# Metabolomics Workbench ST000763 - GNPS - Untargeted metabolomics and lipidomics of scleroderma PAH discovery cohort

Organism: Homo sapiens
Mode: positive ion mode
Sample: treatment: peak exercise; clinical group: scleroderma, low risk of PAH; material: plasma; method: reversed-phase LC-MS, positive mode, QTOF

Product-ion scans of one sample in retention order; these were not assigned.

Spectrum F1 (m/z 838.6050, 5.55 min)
(184.0730 11)
(753.5239 11)
(780.5522 100)
(838.6069 24)

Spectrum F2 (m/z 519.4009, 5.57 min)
(100.1111 10)
(385.3330 100)
(519.4002 30)

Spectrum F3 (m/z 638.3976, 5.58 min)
(88.0767 8)
(88.1133 49)
(439.2065 5)
(453.1232 6)
(509.1861 20)
(551.3202 5)
(565.2467 17)
(621.3101 100)

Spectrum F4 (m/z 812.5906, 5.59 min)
(184.0743 12)
(627.5341 6)
(752.5181 6)
(754.5377 100)
(794.5969 7)
(812.5866 19)

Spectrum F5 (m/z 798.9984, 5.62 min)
(184.0751 100)
(613.5219 25)
(752.5098 28)

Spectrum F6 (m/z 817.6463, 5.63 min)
(184.0723 13)
(219.1746 4)
(730.5359 100)
(817.6561 12)

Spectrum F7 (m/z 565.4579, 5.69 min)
(59.0633 18)
(429.3727 14)
(489.3942 45)
(505.4453 3)
(548.4017 2)
(565.4581 100)

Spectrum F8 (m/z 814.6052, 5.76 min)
(184.0733 12)
(756.5547 100)
(814.6080 22)

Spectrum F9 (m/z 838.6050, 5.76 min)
(184.0735 12)
(780.5555 100)
(838.6060 25)

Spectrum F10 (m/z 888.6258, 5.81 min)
(341.3029 5)
(342.3065 4)
(627.5322 18)
(628.5363 100)
(830.5685 34)

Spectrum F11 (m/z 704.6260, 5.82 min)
(125.0001 9)
(184.0724 100)
(185.0750 48)
(686.5667 19)
(702.3296 7)

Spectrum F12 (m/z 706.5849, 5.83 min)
(184.0736 28)
(185.0768 13)
(186.0780 11)
(187.0813 2)
(688.5702 2)
(706.5835 100)

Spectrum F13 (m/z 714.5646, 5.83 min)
(184.0728 41)
(520.5034 4)
(542.4913 22)
(573.4882 61)
(666.4791 38)
(703.5758 100)

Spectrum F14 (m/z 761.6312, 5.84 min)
(184.0729 24)
(703.5723 100)
(761.6259 18)

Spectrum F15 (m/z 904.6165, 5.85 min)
(341.3054 6)
(627.5341 100)
(887.5648 16)

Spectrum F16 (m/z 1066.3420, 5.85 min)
(184.0735 22)
(542.4830 7)
(627.5336 7)
(666.4812 14)
(667.4943 7)
(703.5760 100)
(704.5800 64)
(725.5544 73)
(726.5612 43)
(1066.3434 72)

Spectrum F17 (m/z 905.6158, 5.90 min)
(627.5331 18)
(628.5369 100)
(806.5687 34)
(888.5674 19)

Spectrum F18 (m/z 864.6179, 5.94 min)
(184.0731 12)
(806.5693 100)
(864.6208 33)

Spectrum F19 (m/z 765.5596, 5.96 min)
(184.0734 10)
(337.2752 5)
(338.2766 4)
(623.5029 8)
(624.5068 100)
(707.5416 40)
(725.5582 4)
(751.5735 4)

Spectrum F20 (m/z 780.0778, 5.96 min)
(146.9810 5)
(184.0731 100)
(574.4771 7)
(595.4736 7)
(596.4708 37)
(597.4806 7)
(720.4631 33)
(721.4687 7)
(753.5813 6)
(778.5206 4)

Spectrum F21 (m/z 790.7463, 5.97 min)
(184.0737 25)
(369.3536 100)
(404.3899 37)
(605.5422 9)
(607.4692 18)
(627.5397 5)
(628.5340 4)
(649.5223 6)
(703.5778 5)
(731.4654 19)
(732.5533 14)
(751.5735 9)
(752.5803 9)
(790.7433 4)

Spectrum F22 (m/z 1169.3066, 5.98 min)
(568.5013 9)
(621.4847 8)
(692.5002 16)
(693.4918 7)
(725.5550 5)
(728.5181 8)
(745.4772 10)
(746.4789 6)
(751.5729 100)
(752.5738 62)
(778.5379 35)
(780.5457 4)
(804.5504 87)
(805.5535 37)
(828.5540 17)

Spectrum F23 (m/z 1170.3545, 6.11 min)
(184.0748 14)
(703.5741 6)
(704.5696 12)
(705.5799 33)
(705.6094 14)
(706.5622 4)
(706.5917 16)
(717.5875 24)
(718.6046 5)
(725.5416 4)
(725.5670 3)
(725.5889 5)
(726.5475 3)
(727.5673 49)
(728.5274 6)
(728.5709 21)
(754.5528 8)
(769.4975 5)
(778.5367 4)
(806.5623 51)
(807.5651 28)
(808.5457 3)
(808.5660 3)
(828.5549 55)
(829.5159 3)
(829.5493 8)
(829.5743 12)
(1170.3459 100)

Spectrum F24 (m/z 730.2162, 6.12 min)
(184.0730 100)
(185.0774 13)

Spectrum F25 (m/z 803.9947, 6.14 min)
(184.0735 66)
(185.0745 6)
(621.4770 10)
(745.4602 5)
(745.4865 11)
(782.5681 100)
(783.5303 8)
(783.5699 98)
(784.5784 48)

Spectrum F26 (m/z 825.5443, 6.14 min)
(184.0724 25)
(185.0780 6)
(478.3243 4)
(550.3425 4)
(642.4990 4)
(767.5779 7)
(807.5507 12)
(807.5793 56)
(808.5724 14)
(825.5501 100)

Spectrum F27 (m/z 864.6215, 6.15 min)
(184.0740 10)
(806.5677 100)
(864.6167 23)

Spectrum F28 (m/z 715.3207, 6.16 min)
(184.0692 48)
(574.4745 47)
(574.4954 100)

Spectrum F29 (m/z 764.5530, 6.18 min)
(579.5352 33)
(623.5032 100)

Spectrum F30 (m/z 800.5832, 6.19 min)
(124.9992 1)
(184.0729 16)
(717.5811 1)
(782.5656 16)
(783.5622 3)
(783.5878 1)
(784.5914 3)
(796.5248 3)
(800.5800 100)

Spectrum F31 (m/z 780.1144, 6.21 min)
(184.0725 50)
(185.0755 5)
(597.4856 13)
(721.4759 17)
(758.5690 58)
(759.5706 100)
(760.5750 49)

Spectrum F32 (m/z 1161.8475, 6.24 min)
(184.0721 18)
(758.5678 82)
(759.5767 48)
(760.5799 13)
(780.5506 26)
(781.5591 39)
(782.5703 100)
(783.5713 48)
(784.5761 8)
(804.5560 18)
(805.5577 20)
(806.5562 15)
(806.5812 4)
(807.5807 4)
(1161.8448 57)

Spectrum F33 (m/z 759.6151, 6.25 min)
(86.0984 5)
(125.0002 11)
(184.0730 100)
(184.8564 5)
(184.9623 6)
(185.0751 41)
(497.3440 5)
(757.1493 18)

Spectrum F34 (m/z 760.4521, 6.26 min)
(125.0005 6)
(184.0734 100)
(185.0764 52)
(186.0782 27)
(758.1479 9)

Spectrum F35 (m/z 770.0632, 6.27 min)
(184.0738 10)
(579.5344 12)
(580.5384 100)
(581.5407 13)
(721.4796 5)
(752.5515 7)
(758.5695 29)
(759.5737 27)
(770.0576 8)

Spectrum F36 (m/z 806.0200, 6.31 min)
(184.0739 100)
(185.0761 9)
(622.4987 8)
(623.4916 6)
(747.4883 7)
(759.5847 6)
(772.4880 7)
(780.5500 22)
(781.5299 4)
(781.5696 10)
(784.5865 62)
(785.5853 97)
(786.5917 44)

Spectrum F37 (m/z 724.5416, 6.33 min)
(337.2741 83)
(388.2611 47)
(460.2809 6)
(583.5048 100)

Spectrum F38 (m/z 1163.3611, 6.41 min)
(184.0730 10)
(758.5710 55)
(759.5797 9)
(784.5863 100)
(785.5867 7)

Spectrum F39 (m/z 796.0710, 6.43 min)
(184.0732 67)
(623.5024 12)
(624.5052 9)
(747.4947 14)
(748.4993 11)
(784.5863 100)
(785.5886 86)
(786.5934 5)
(790.5836 5)
(796.0762 24)

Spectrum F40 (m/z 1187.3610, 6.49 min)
(184.0707 6)
(528.3573 2)
(747.4940 3)
(758.5662 2)
(766.5559 2)
(766.5894 3)
(772.5831 7)
(780.5607 5)
(781.5443 3)
(782.5593 3)
(783.5860 3)
(784.5831 45)
(785.5779 7)
(804.5530 2)
(806.5690 45)
(807.5582 9)
(808.5894 9)
(809.5815 2)
(810.5980 2)
(830.5809 2)
(831.5663 2)
(832.5781 3)
(1187.3499 100)

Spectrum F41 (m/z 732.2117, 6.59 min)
(184.0725 100)
(185.0751 9)

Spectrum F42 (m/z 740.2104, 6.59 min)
(184.0718 12)
(186.0757 4)
(313.2742 8)
(551.5024 11)
(551.5199 4)
(599.5010 100)
(681.4844 20)

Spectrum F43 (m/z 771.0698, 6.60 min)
(124.9993 4)
(184.0730 100)
(185.0759 28)
(186.0774 11)
(756.5522 4)

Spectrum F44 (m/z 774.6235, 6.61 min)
(184.0732 62)
(185.0762 18)
(186.0776 7)
(385.2741 100)
(390.2772 52)
(508.2825 7)
(633.5244 31)
(756.5355 5)

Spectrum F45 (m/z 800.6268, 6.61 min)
(184.0727 34)
(185.0767 6)
(742.5729 100)

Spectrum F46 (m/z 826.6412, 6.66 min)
(184.0733 17)
(768.5897 100)
(826.6372 60)

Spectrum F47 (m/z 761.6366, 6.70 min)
(86.0978 4)
(124.9999 10)
(184.0724 100)
(184.9608 5)
(185.0748 39)
(497.3427 4)
(759.1586 16)

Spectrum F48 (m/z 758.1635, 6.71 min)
(184.0734 100)

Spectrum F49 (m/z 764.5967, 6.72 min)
(184.0731 10)
(185.0759 5)
(186.0776 5)
(187.0807 1)
(579.5344 12)
(623.5049 1)
(764.5961 100)

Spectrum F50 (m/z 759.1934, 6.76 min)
(184.0735 100)
(185.0765 11)

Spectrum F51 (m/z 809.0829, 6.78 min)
(184.0733 100)
(625.5163 28)
(626.5237 5)
(749.5081 28)
(750.5009 5)
(760.5909 7)
(761.5759 7)
(782.5666 11)
(783.5645 11)
(786.6079 7)
(787.6088 5)
(788.6111 9)
(809.0723 18)
